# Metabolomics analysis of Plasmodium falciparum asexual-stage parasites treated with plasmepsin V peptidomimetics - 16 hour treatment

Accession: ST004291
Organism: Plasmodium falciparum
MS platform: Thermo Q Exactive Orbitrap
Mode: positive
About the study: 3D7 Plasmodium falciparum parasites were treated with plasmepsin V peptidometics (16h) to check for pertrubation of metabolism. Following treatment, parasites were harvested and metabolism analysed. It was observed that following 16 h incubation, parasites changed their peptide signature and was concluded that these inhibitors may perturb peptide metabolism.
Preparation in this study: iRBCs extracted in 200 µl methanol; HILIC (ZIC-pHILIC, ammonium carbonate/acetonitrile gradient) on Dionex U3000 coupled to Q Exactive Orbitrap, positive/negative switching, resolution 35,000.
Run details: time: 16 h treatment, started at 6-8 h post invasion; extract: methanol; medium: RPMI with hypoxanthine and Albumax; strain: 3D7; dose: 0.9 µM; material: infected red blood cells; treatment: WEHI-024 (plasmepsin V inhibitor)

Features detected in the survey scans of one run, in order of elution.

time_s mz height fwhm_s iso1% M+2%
821 309.129 1.1e5 10 - -
821 268.104 9.4e4 39 - -
821 382.127 8.0e4 10 - -
821 452.359 7.7e4 13 - -
821 160.901 6.0e4 11 - -
821 87.044 6.0e4 6 - -
821 279.000 5.9e4 8 - -
821 183.065 5.6e4 18 - -
821 682.519 5.5e4 7 - -
822 332.090 2.6e5 41 - -
822 195.102 2.4e5 210 - -
822 296.065 9.4e4 11 - -
822 456.351 9.2e4 24 - -
822 214.128 7.4e4 13 - -
822 167.080 5.4e4 9 - -
823 280.091 6.0e4 12 - -
823 243.118 5.0e4 9 - -
824 302.565 6.7e4 11 - -
825 231.145 1.1e5 10 - -
825 280.051 7.3e4 10 - -
825 738.949 5.1e4 5 - -
825 117.054 4.8e4 16 - -
825 99.044 1.5e5 11 - -
825 284.079 1.5e5 25 - -
825 198.089 5.1e4 5 - -
825 333.093 4.9e4 8 - -
825 235.688 4.6e4 12 - -
826 85.028 6.8e4 10 - -
826 342.265 5.1e4 4 - -
826 104.107 5.1e4 7 - -
826 213.177 4.6e4 17 - -
826 401.175 4.2e4 6 - -
826 226.109 4.0e4 5 - -
826 212.011 3.5e4 23 - -
827 251.164 8.5e4 11 - -
827 302.898 7.0e4 8 - -
827 174.076 5.7e4 8 - -
827 329.005 5.4e4 16 - -
827 86.096 4.4e4 5 - -
828 111.044 2.3e5 21 - -
